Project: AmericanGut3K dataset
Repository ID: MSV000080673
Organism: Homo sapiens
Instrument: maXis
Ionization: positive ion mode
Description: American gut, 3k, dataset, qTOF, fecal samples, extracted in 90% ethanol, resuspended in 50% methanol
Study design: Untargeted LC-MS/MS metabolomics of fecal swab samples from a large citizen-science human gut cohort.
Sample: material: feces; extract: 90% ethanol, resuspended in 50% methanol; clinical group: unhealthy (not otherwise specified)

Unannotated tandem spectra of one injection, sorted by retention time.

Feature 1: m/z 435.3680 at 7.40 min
```text
{89.0584, 48}
{98.9849, 48}
{133.0872, 65}
{151.0975, 9}
{177.1146, 21}
{195.1157, 9}
{197.2278, 15}
{227.1707, 10}
{239.1497, 95}
{241.2494, 9}
{267.1786, 12}
{377.2718, 13}
{433.2963, 13}
{435.3638, 100}
```

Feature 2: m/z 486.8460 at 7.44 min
```text
{85.0993, 29}
{89.0599, 100}
{99.1153, 32}
{133.0849, 90}
{144.0792, 38}
{177.1141, 63}
{199.1262, 26}
{210.1167, 68}
{232.1284, 58}
{373.2124, 35}
{478.3287, 94}
{478.8360, 53}
{481.2638, 38}
{484.4293, 34}
```

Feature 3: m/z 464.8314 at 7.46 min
```text
{89.0592, 100}
{98.9830, 18}
{133.0848, 76}
{144.0752, 20}
{145.1732, 16}
{166.0906, 16}
{177.1135, 57}
{210.1152, 43}
{232.1333, 34}
{276.1589, 16}
{351.2011, 42}
{351.6976, 24}
{456.3232, 78}
{456.8105, 22}
```

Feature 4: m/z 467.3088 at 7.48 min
```text
{84.0799, 11}
{89.0574, 7}
{133.0841, 8}
{146.0599, 5}
{159.0921, 8}
{188.0706, 19}
{205.0983, 21}
{210.1161, 4}
{351.2003, 5}
{456.3142, 5}
{456.8232, 6}
{464.4231, 5}
{464.8367, 5}
{467.3107, 100}
```

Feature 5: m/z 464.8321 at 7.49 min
```text
{89.0577, 50}
{132.0443, 19}
{133.0856, 100}
{139.1124, 21}
{144.0764, 41}
{166.0905, 33}
{177.1094, 21}
{351.2087, 87}
{351.7160, 34}
{359.2672, 20}
{360.0948, 20}
{456.3164, 90}
{462.4122, 21}
{463.3012, 21}
```

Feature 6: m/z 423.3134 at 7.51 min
```text
{85.1014, 70}
{87.0410, 65}
{89.0604, 98}
{102.0651, 65}
{131.0660, 70}
{151.0939, 100}
{151.1493, 65}
{155.0959, 83}
{177.1084, 100}
{188.1051, 76}
{339.2697, 70}
{377.3206, 76}
{415.2611, 63}
{420.7841, 70}
```

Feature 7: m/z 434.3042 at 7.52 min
```text
{84.0863, 6}
{98.9835, 100}
{133.0912, 11}
{135.0826, 10}
{144.0782, 6}
{169.0886, 7}
{169.1991, 7}
{171.1021, 8}
{177.1066, 6}
{230.0034, 6}
{295.2719, 6}
{318.6968, 6}
{342.3080, 6}
{431.4356, 10}
```

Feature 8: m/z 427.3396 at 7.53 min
```text
{133.0863, 8}
{165.0935, 13}
{210.1214, 5}
{222.1088, 5}
{243.2190, 9}
{259.1649, 5}
{269.0347, 7}
{275.2692, 5}
{290.2550, 7}
{322.1976, 6}
{388.3857, 5}
{390.3862, 7}
{425.4497, 7}
{427.3392, 100}
```

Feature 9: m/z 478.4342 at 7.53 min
```text
{98.9841, 16}
{165.0471, 7}
{212.1564, 7}
{257.2796, 11}
{311.1488, 8}
{323.2625, 8}
{327.2849, 7}
{349.2719, 12}
{380.1297, 9}
{409.0913, 7}
{451.2600, 7}
{462.4753, 7}
{476.2902, 7}
{476.4249, 100}
```

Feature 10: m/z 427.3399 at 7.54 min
```text
{117.0928, 9}
{137.0967, 10}
{183.0831, 9}
{221.2359, 6}
{240.1816, 7}
{277.0892, 5}
{310.8617, 5}
{325.1564, 5}
{334.1700, 7}
{344.8272, 7}
{395.2049, 5}
{424.3831, 6}
{425.2807, 31}
{427.3392, 100}
```

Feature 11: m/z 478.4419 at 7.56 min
```text
{87.0474, 2}
{98.9830, 3}
{133.0935, 3}
{153.0644, 2}
{171.1081, 3}
{254.1635, 3}
{293.2576, 3}
{348.2710, 4}
{392.7462, 3}
{420.3717, 2}
{457.2032, 3}
{476.4284, 40}
{476.4727, 4}
{478.4408, 100}
```

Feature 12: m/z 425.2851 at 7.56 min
```text
{89.0762, 5}
{104.1247, 5}
{133.1038, 5}
{160.1083, 4}
{222.0872, 7}
{271.1549, 5}
{381.1174, 4}
{397.1787, 4}
{406.3729, 5}
{422.3770, 20}
{423.2586, 5}
{423.3391, 10}
{423.3851, 22}
{425.2893, 100}
```

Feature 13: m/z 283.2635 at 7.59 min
```text
{89.0594, 16}
{143.0463, 10}
{214.1151, 10}
{242.2453, 15}
{247.2379, 17}
{268.2973, 18}
{283.2657, 100}
```

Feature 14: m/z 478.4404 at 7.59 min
```text
{98.9856, 5}
{131.0667, 4}
{175.1483, 3}
{209.8864, 3}
{253.1238, 2}
{283.2613, 2}
{339.2890, 2}
{463.3668, 4}
{475.3416, 3}
{475.4035, 2}
{475.4563, 4}
{476.4253, 32}
{476.4939, 2}
{478.4409, 100}
```

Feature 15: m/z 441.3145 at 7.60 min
```text
{107.0840, 4}
{173.1186, 4}
{176.1394, 3}
{189.1578, 4}
{242.2430, 5}
{261.2566, 9}
{262.1450, 4}
{301.1444, 5}
{311.2552, 4}
{423.8286, 4}
{436.0101, 4}
{438.4084, 100}
{439.2993, 4}
{439.4135, 56}
```

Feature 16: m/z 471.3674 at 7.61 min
```text
{84.0811, 66}
{98.9811, 6}
{166.0679, 5}
{283.2594, 8}
{322.2621, 8}
{330.9735, 5}
{339.3745, 8}
{353.3021, 7}
{468.3896, 13}
{468.4310, 9}
{468.4893, 6}
{469.3141, 22}
{469.4169, 16}
{471.3634, 100}
```

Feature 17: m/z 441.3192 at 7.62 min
```text
{84.0314, 2}
{123.1170, 1}
{137.1290, 2}
{149.1300, 3}
{165.0954, 2}
{179.1769, 2}
{262.2711, 2}
{375.3776, 1}
{383.3186, 2}
{424.8136, 3}
{425.3245, 2}
{438.4095, 24}
{439.4129, 27}
{441.3186, 100}
```

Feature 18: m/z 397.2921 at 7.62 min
```text
{143.1223, 63}
{149.1300, 51}
{160.0810, 100}
{254.2590, 42}
{264.1307, 51}
{281.1346, 47}
{352.3940, 42}
{364.3939, 79}
{380.3920, 44}
{382.3992, 98}
{395.2953, 63}
```

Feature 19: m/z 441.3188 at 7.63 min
```text
{123.1130, 1}
{150.1282, 1}
{162.1237, 2}
{173.1455, 2}
{188.0898, 1}
{290.2232, 1}
{318.1996, 1}
{383.3267, 2}
{438.4077, 20}
{438.5075, 2}
{439.2377, 2}
{439.4145, 10}
{439.4973, 1}
{441.3191, 100}
```

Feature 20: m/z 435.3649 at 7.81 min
```text
{89.0593, 4}
{98.9837, 100}
{116.9913, 10}
{150.1171, 3}
{176.1003, 4}
{209.1200, 5}
{265.1307, 4}
{266.8306, 4}
{267.1807, 6}
{319.8720, 3}
{389.2582, 3}
{422.3968, 4}
{433.2489, 4}
{433.4161, 4}
```

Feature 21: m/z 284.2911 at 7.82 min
```text
{84.0823, 80}
{85.1000, 44}
{89.0574, 93}
{95.0860, 47}
{97.0653, 98}
{108.0482, 42}
{125.0975, 44}
{133.0836, 70}
{139.1140, 85}
{153.1676, 59}
{167.1392, 100}
{236.8815, 51}
{261.0874, 53}
{265.2549, 98}
```

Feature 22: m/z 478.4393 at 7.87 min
```text
{85.0266, 2}
{98.9836, 7}
{105.0894, 2}
{160.1071, 2}
{245.1978, 2}
{267.1820, 2}
{348.2664, 3}
{421.2583, 2}
{460.8718, 3}
{462.4108, 3}
{475.4115, 5}
{476.3835, 3}
{476.4261, 40}
{478.4409, 100}
```

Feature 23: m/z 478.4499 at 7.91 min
```text
{136.1176, 3}
{153.0932, 3}
{190.1533, 4}
{223.1865, 3}
{243.1746, 4}
{343.3094, 4}
{348.3590, 6}
{411.1749, 4}
{475.2904, 4}
{475.3484, 4}
{475.4156, 7}
{476.3513, 8}
{476.4244, 100}
{476.4961, 7}
```

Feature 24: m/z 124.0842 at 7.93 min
```text
{83.0628, 2}
{84.0425, 3}
{124.0861, 100}
```

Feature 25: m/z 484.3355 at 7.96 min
```text
{95.0868, 31}
{116.1243, 33}
{133.0854, 100}
{166.0877, 37}
{168.1125, 34}
{173.1496, 32}
{174.1545, 32}
{267.2660, 41}
{311.2981, 64}
{312.3174, 83}
{313.2728, 47}
{333.1944, 36}
{474.2913, 35}
{482.4579, 47}
```

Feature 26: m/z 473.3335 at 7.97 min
```text
{98.9826, 21}
{108.0746, 13}
{133.0900, 24}
{177.1130, 19}
{191.1777, 13}
{267.2671, 16}
{283.1703, 18}
{311.2967, 100}
{312.2869, 24}
{345.1602, 19}
{380.3311, 16}
{470.4387, 32}
{471.3621, 20}
{471.4401, 44}
```

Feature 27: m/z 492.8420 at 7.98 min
```text
{84.0818, 30}
{133.0864, 38}
{229.0399, 35}
{230.1022, 28}
{243.1620, 55}
{265.2502, 36}
{309.1662, 28}
{311.2947, 98}
{312.3015, 30}
{333.1902, 29}
{435.3541, 35}
{439.8412, 28}
{449.3945, 30}
{490.4524, 100}
```

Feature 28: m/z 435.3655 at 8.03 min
```text
{89.0606, 7}
{98.9842, 100}
{180.0069, 3}
{180.9832, 3}
{194.9938, 3}
{198.9871, 3}
{267.1726, 4}
{290.0847, 3}
{327.1614, 3}
{336.2686, 3}
{349.4343, 3}
{413.2007, 3}
{419.3844, 7}
{433.2782, 4}
```

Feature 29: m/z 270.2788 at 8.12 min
```text
{85.0994, 5}
{112.1128, 3}
{140.0136, 3}
{170.1568, 3}
{190.1164, 3}
{211.1296, 3}
{217.1980, 4}
{270.2809, 100}
```

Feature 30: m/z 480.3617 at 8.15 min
```text
{162.1289, 2}
{477.4341, 14}
{478.3876, 2}
{478.4404, 100}
```

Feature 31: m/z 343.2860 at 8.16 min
```text
{95.0844, 7}
{111.0501, 7}
{184.0719, 100}
{185.0778, 21}
{223.1323, 9}
{240.2728, 9}
{250.2576, 6}
{264.1948, 6}
{264.2676, 28}
{265.2623, 14}
{266.2557, 6}
{285.1734, 6}
{301.1440, 6}
{341.2259, 11}
```

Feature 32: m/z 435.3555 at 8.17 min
```text
{98.9837, 100}
{110.0712, 3}
{116.9959, 8}
{117.0911, 2}
{134.0947, 4}
{147.1001, 3}
{198.0104, 3}
{202.1606, 2}
{207.1196, 3}
{214.9843, 2}
{239.1443, 6}
{349.2675, 3}
{377.2825, 3}
{433.3070, 7}
```

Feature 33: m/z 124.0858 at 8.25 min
```text
{83.0592, 3}
{107.0568, 2}
{124.0860, 100}
```

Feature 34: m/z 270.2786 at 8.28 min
```text
{97.0662, 5}
{111.1147, 4}
{141.9566, 4}
{149.0930, 4}
{227.0760, 3}
{233.2267, 3}
{243.0918, 4}
{243.1183, 4}
{253.2143, 3}
{268.2515, 3}
{270.2812, 100}
```

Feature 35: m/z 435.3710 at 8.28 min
```text
{80.9741, 2}
{83.0083, 2}
{98.9833, 100}
{116.9936, 7}
{117.0893, 2}
{177.1643, 2}
{224.1858, 3}
{242.0962, 2}
{267.1753, 7}
{268.1699, 4}
{311.2894, 7}
{379.2003, 2}
{392.3465, 2}
{433.3244, 2}
```

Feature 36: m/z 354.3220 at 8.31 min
```text
{75.0245, 8}
{115.0666, 6}
{125.0000, 14}
{129.0689, 6}
{131.0889, 5}
{145.1052, 6}
{184.0729, 100}
{185.0781, 5}
{264.2664, 43}
{265.2733, 22}
{314.2967, 6}
{331.3015, 29}
{344.2999, 7}
{354.3218, 6}
```

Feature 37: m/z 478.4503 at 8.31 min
```text
{98.9841, 13}
{99.0800, 3}
{123.1201, 3}
{137.1085, 3}
{151.1029, 5}
{188.1045, 3}
{198.1274, 4}
{242.3046, 3}
{309.2038, 3}
{321.7900, 3}
{388.3719, 3}
{437.3404, 3}
{475.4064, 5}
{476.4221, 100}
```

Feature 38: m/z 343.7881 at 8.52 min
```text
{82.0615, 7}
{104.1062, 10}
{125.0004, 27}
{154.1620, 8}
{184.0743, 100}
{185.0730, 9}
{239.2200, 9}
{264.2166, 8}
{264.2690, 92}
{265.2798, 8}
{288.2176, 9}
{308.3585, 10}
{324.3286, 10}
{332.2108, 11}
```

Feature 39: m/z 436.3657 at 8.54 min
```text
{98.9838, 100}
{99.1175, 2}
{116.9953, 5}
{196.8975, 2}
{267.1727, 4}
{303.2009, 2}
{434.4442, 3}
```

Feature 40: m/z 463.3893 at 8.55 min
```text
{83.0911, 13}
{98.9845, 100}
{117.0928, 18}
{141.1662, 12}
{242.2466, 15}
{268.9907, 11}
{270.2833, 11}
{296.1604, 10}
{311.2936, 23}
{326.3375, 18}
{347.3410, 15}
{357.0777, 11}
{437.7029, 12}
{461.4854, 14}
```

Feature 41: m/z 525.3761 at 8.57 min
```text
{81.0274, 10}
{84.0792, 11}
{117.0913, 11}
{133.0857, 9}
{183.2146, 10}
{202.9692, 10}
{257.1830, 12}
{283.2604, 15}
{284.2951, 10}
{327.1838, 13}
{522.6027, 36}
{523.4941, 15}
{523.6127, 20}
{525.3773, 100}
```

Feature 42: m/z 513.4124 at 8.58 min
```text
{95.0849, 2}
{116.0585, 2}
{133.0926, 2}
{137.1084, 2}
{155.1026, 2}
{160.1099, 2}
{235.1787, 3}
{379.3900, 2}
{395.2172, 2}
{467.4886, 2}
{510.4681, 4}
{511.4047, 4}
{511.4549, 8}
{513.4150, 100}
```

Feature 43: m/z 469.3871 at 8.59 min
```text
{133.0822, 2}
{242.2461, 3}
{270.2479, 2}
{270.2790, 3}
{270.3054, 2}
{378.3563, 2}
{451.3160, 2}
{466.3844, 5}
{466.4978, 93}
{466.7434, 2}
{467.3470, 4}
{467.4359, 20}
{467.5036, 62}
{469.3864, 100}
```

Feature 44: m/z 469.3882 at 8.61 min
```text
{221.1387, 3}
{242.2504, 4}
{242.2911, 4}
{270.2844, 7}
{370.3833, 4}
{459.3462, 3}
{466.3452, 3}
{466.3767, 4}
{466.4404, 11}
{466.4969, 100}
{467.3316, 6}
{467.4374, 30}
{467.5024, 53}
{469.3848, 46}
```

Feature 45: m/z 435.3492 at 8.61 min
```text
{98.9835, 100}
{100.9871, 3}
{213.0075, 2}
{267.1779, 3}
{404.7440, 2}
{433.2939, 5}
{433.4505, 2}
{435.3545, 4}
```

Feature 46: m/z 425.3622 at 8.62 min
```text
{107.0774, 6}
{134.0899, 5}
{149.1308, 4}
{184.0798, 7}
{233.1715, 6}
{346.8088, 5}
{363.1771, 3}
{380.2445, 4}
{409.4126, 4}
{410.4410, 3}
{422.3739, 5}
{423.2454, 4}
{423.3799, 6}
{425.3565, 100}
```

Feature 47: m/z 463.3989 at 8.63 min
```text
{81.0684, 8}
{89.0590, 11}
{98.9834, 100}
{104.0538, 8}
{116.9930, 9}
{218.1224, 7}
{225.0388, 12}
{242.2506, 10}
{256.2619, 8}
{276.9815, 9}
{299.0694, 13}
{373.0945, 11}
{461.3977, 12}
{461.4808, 10}
```

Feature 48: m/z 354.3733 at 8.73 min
```text
{85.0998, 6}
{110.1025, 7}
{184.0728, 100}
{185.0811, 13}
{186.0796, 7}
{225.0963, 6}
{249.2137, 6}
{256.2635, 8}
{264.2688, 70}
{265.2697, 12}
{284.2924, 8}
{285.2990, 9}
{352.3441, 9}
{354.3746, 52}
```

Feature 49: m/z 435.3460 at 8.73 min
```text
{98.9835, 100}
{116.9921, 7}
{194.9972, 2}
{267.1714, 4}
{433.3028, 2}
{433.4512, 3}
```

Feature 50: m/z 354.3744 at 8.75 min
```text
{83.0868, 7}
{85.1028, 9}
{103.0756, 7}
{124.9958, 14}
{153.1258, 12}
{184.0737, 88}
{245.1881, 8}
{264.2684, 84}
{265.2719, 11}
{284.2934, 19}
{336.3384, 8}
{343.2872, 21}
{344.2969, 11}
{354.3769, 100}
```

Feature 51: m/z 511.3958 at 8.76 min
```text
{89.0582, 8}
{118.9290, 9}
{147.0457, 8}
{177.1599, 11}
{209.1660, 10}
{220.1962, 9}
{256.2633, 18}
{508.4507, 11}
{508.5074, 15}
{508.5521, 10}
{508.5860, 13}
{509.4445, 16}
{509.4918, 15}
{511.4020, 100}
```

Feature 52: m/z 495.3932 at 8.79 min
```text
{85.0327, 2}
{98.9836, 100}
{116.9971, 5}
{137.1248, 3}
{267.1737, 19}
{268.1728, 3}
{435.3604, 24}
{436.3653, 6}
{457.3076, 3}
{457.3447, 7}
{492.4559, 12}
{493.4662, 3}
{493.5426, 3}
{495.3959, 2}
```

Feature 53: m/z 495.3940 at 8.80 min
```text
{87.0441, 2}
{98.9837, 100}
{116.9921, 6}
{267.1760, 19}
{268.1849, 2}
{435.3634, 24}
{436.3649, 9}
{437.3604, 2}
{457.3413, 6}
{492.4516, 6}
{492.5148, 4}
{493.4467, 5}
```

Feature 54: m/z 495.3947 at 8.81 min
```text
{98.9837, 100}
{267.1727, 22}
{268.1720, 3}
{435.3576, 19}
{436.3648, 8}
{457.3407, 8}
{492.4610, 3}
{493.4492, 3}
```

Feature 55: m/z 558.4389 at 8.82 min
```text
{98.9843, 6}
{117.0900, 10}
{123.0931, 6}
{124.0867, 100}
{125.0917, 9}
{126.0661, 12}
{157.1297, 3}
{175.1281, 6}
{186.1220, 12}
{195.8046, 3}
{233.1720, 4}
{244.1639, 7}
{273.1920, 6}
{539.2730, 4}
```

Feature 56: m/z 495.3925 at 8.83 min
```text
{85.1004, 2}
{98.9838, 100}
{116.9933, 7}
{267.1717, 19}
{268.1764, 2}
{285.1838, 2}
{435.3615, 28}
{436.3645, 4}
{437.3628, 4}
{457.3406, 4}
```

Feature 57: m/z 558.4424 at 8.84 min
```text
{81.0290, 8}
{98.9838, 9}
{115.0782, 4}
{117.0904, 22}
{123.0901, 7}
{124.0863, 100}
{125.0850, 3}
{126.0650, 12}
{175.1309, 8}
{176.1332, 2}
{186.1261, 7}
{215.1449, 8}
{233.1761, 4}
{267.1722, 2}
```

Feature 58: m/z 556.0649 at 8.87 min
```text
{81.0308, 9}
{87.0464, 6}
{98.9837, 7}
{117.0886, 29}
{123.0924, 9}
{124.0870, 100}
{125.0807, 7}
{146.1120, 6}
{175.1323, 21}
{186.1267, 9}
{233.1755, 7}
{273.1874, 7}
{553.3627, 6}
{554.4789, 5}
```

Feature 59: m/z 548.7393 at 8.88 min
```text
{99.0789, 18}
{112.0730, 17}
{115.0747, 21}
{117.0906, 74}
{118.0891, 22}
{165.0980, 15}
{175.1326, 100}
{185.1210, 13}
{198.9112, 20}
{407.3003, 13}
{435.3629, 13}
{479.3250, 19}
{545.3757, 22}
{545.9053, 14}
```

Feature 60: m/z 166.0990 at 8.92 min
```text
{84.0436, 8}
{120.0782, 3}
{122.0728, 2}
{123.0951, 4}
{123.9362, 5}
{124.0866, 60}
{125.0684, 8}
{148.0833, 4}
{149.0930, 3}
{150.0910, 4}
{166.0966, 100}
```

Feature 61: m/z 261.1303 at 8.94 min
```text
{135.0916, 4}
{143.0428, 6}
{162.0601, 4}
{188.0709, 10}
{220.1462, 4}
{259.1712, 4}
{261.1315, 100}
```

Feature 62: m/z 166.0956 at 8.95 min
```text
{84.0453, 3}
{84.0611, 3}
{85.0358, 5}
{123.0452, 4}
{124.0869, 72}
{125.0848, 10}
{166.0958, 100}
```

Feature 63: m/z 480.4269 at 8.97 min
```text
{98.9842, 46}
{100.9874, 3}
{116.9941, 9}
{267.1424, 3}
{267.1695, 5}
{433.3579, 3}
{435.3621, 7}
{436.3713, 6}
{437.3737, 3}
{438.4569, 3}
{476.4261, 3}
{477.4280, 16}
{478.4398, 100}
{478.4859, 4}
```

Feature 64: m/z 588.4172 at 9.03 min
```text
{81.0307, 47}
{87.0423, 40}
{98.9853, 62}
{117.0896, 100}
{171.8354, 53}
{175.1319, 50}
{186.1252, 42}
{195.8072, 38}
{302.2084, 47}
{325.2136, 37}
{409.2726, 36}
{531.2340, 42}
{585.4813, 38}
{586.0516, 42}
```

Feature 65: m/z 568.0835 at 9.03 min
```text
{115.0748, 20}
{117.0900, 100}
{132.0987, 18}
{157.1207, 14}
{175.1324, 67}
{233.1764, 46}
{281.2895, 14}
{282.2780, 29}
{291.2177, 23}
{310.3132, 28}
{564.9309, 28}
{565.5688, 31}
{566.5158, 15}
{566.5648, 14}
```

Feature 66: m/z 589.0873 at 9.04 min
```text
{81.0314, 86}
{117.0924, 100}
{152.0697, 68}
{154.0567, 62}
{154.1221, 64}
{233.1749, 64}
{282.2753, 90}
{305.8767, 74}
{310.3064, 74}
{567.0257, 66}
{582.3981, 62}
{586.5527, 94}
{587.0596, 72}
{587.5480, 62}
```

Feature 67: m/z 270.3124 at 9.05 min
```text
{85.0988, 6}
{86.1004, 9}
{99.1049, 8}
{135.0612, 6}
{186.0969, 6}
{229.1427, 5}
{231.1259, 5}
{254.2036, 6}
{270.3149, 100}
```

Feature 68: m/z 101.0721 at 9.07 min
```text
{98.9812, 5}
{101.0699, 100}
```

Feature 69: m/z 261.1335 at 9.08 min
```text
{124.0889, 6}
{147.0673, 14}
{158.0820, 6}
{158.1204, 4}
{175.0643, 17}
{259.2945, 13}
{261.1313, 100}
```

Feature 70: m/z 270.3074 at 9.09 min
```text
{254.0842, 100}
```

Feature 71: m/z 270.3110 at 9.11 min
```text
{98.9872, 85}
{99.1170, 88}
{101.0684, 94}
{156.0094, 100}
{175.1468, 53}
{244.1272, 59}
{251.2037, 56}
```

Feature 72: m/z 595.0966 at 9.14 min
```text
{81.0324, 29}
{117.0910, 100}
{157.1039, 34}
{166.1007, 17}
{175.1343, 74}
{186.1226, 43}
{215.1466, 16}
{233.1767, 60}
{265.2686, 16}
{292.3005, 19}
{310.3113, 38}
{311.3120, 21}
{576.5710, 24}
{593.5919, 41}
```

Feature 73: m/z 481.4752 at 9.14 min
```text
{98.9850, 62}
{124.9351, 8}
{144.0437, 6}
{219.7446, 7}
{226.2150, 22}
{282.2776, 13}
{308.2956, 6}
{339.2930, 7}
{478.4416, 100}
{478.4897, 11}
{479.3250, 42}
{479.4410, 50}
{479.4934, 6}
{481.4680, 22}
```

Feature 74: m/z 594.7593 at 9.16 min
```text
{99.0817, 25}
{115.0890, 13}
{117.0887, 72}
{175.1340, 100}
{186.1276, 21}
{204.1570, 15}
{233.1776, 16}
{244.1694, 30}
{310.3132, 53}
{311.3195, 24}
{313.1908, 13}
{389.2529, 13}
{576.5763, 27}
{577.5806, 13}
```

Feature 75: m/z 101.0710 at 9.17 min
```text
{100.0771, 6}
{100.9854, 4}
{101.0701, 100}
```

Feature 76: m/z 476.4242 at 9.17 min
```text
{98.9837, 100}
{116.9948, 4}
{167.0681, 3}
{267.1703, 16}
{268.1723, 3}
{322.2467, 2}
{431.3570, 9}
{432.3551, 2}
{435.3215, 3}
{435.3589, 19}
{436.3652, 7}
{473.4688, 3}
{474.4066, 6}
{476.4224, 55}
```

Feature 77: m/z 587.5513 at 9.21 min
```text
{108.0855, 6}
{117.0897, 9}
{124.0827, 3}
{137.1046, 6}
{146.1123, 13}
{154.1182, 6}
{175.1344, 20}
{233.1752, 5}
{291.2132, 4}
{291.2310, 3}
{425.3274, 3}
{584.4603, 5}
{586.0452, 4}
{587.5483, 100}
```

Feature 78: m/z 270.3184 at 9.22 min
```text
{79.0551, 6}
{130.1173, 4}
{146.0479, 3}
{176.0676, 3}
{231.1246, 4}
{268.2580, 3}
{270.3163, 100}
```

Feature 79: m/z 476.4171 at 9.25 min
```text
{98.9834, 100}
{116.9963, 6}
{167.0700, 8}
{207.1015, 2}
{267.1719, 11}
{337.2720, 3}
{339.2908, 2}
{431.3551, 26}
{432.3584, 14}
{433.3616, 3}
{435.3608, 19}
{436.3582, 3}
{473.3033, 4}
{474.4052, 5}
```

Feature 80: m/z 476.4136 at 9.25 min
```text
{98.9832, 100}
{116.9924, 5}
{167.0714, 6}
{193.0890, 3}
{207.1001, 3}
{217.1224, 3}
{267.1728, 14}
{431.3539, 44}
{432.3588, 11}
{433.3535, 5}
{435.3616, 19}
{437.3719, 2}
{474.4039, 4}
{474.4605, 2}
```

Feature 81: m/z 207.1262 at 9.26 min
```text
{84.0471, 9}
{124.0878, 15}
{125.0890, 10}
{148.0865, 24}
{149.0707, 6}
{150.0659, 10}
{165.1146, 77}
{166.0978, 20}
{166.1176, 10}
{167.1015, 8}
{168.1257, 10}
{179.0538, 6}
{190.1226, 9}
{207.1226, 100}
```

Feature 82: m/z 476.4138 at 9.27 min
```text
{98.9839, 100}
{116.9925, 2}
{137.0602, 2}
{151.0759, 4}
{165.0517, 2}
{167.0714, 6}
{207.1026, 2}
{267.1717, 17}
{431.3514, 49}
{432.3595, 20}
{435.3643, 16}
{436.3635, 5}
{474.2957, 2}
{474.4107, 5}
```

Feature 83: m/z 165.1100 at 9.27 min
```text
{83.0556, 7}
{121.0781, 7}
{122.0733, 8}
{123.0770, 9}
{124.0862, 100}
{125.0694, 9}
{148.0875, 19}
```

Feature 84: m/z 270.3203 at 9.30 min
```text
{99.1137, 72}
{182.2065, 75}
{226.2590, 63}
{227.1214, 100}
{227.2482, 66}
{229.2207, 59}
{254.2515, 56}
```

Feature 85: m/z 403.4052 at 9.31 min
```text
{263.1480, 5}
{284.1936, 9}
{303.2686, 5}
{310.3644, 16}
{348.2838, 5}
{353.3966, 9}
{401.2888, 12}
{401.3304, 10}
{403.4066, 100}
```

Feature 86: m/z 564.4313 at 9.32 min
```text
{281.2961, 14}
{282.2800, 100}
{283.2862, 14}
{299.3046, 12}
{309.3256, 16}
{310.3108, 94}
{311.3147, 15}
{327.3372, 18}
{328.3420, 3}
{561.3272, 3}
{562.5067, 2}
{564.4297, 8}
```

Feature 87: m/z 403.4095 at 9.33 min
```text
{133.0913, 5}
{137.0650, 6}
{149.0597, 4}
{163.9753, 6}
{167.0304, 5}
{318.2350, 4}
{330.1791, 4}
{373.0991, 4}
{383.4034, 5}
{401.2813, 13}
{401.3191, 4}
{401.3976, 5}
{401.4680, 5}
{403.4073, 100}
```

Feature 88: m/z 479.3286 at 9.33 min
```text
{98.9833, 100}
{116.9956, 7}
{263.2400, 3}
{265.2020, 2}
{267.1754, 12}
{268.1750, 2}
{311.1256, 2}
{322.2572, 2}
{431.3595, 4}
{435.3548, 17}
{436.3496, 3}
{436.3834, 3}
{476.4263, 77}
{477.4305, 39}
```

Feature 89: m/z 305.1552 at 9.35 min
```text
{162.0911, 4}
{165.1300, 6}
{212.2382, 5}
{271.1700, 4}
{305.1577, 100}
```

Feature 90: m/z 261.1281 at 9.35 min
```text
{175.0621, 5}
{188.0751, 6}
{200.1062, 7}
{201.1220, 7}
{204.1010, 5}
{261.1296, 100}
```

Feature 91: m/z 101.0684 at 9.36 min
```text
{100.0741, 9}
{100.9887, 5}
{101.0700, 100}
```
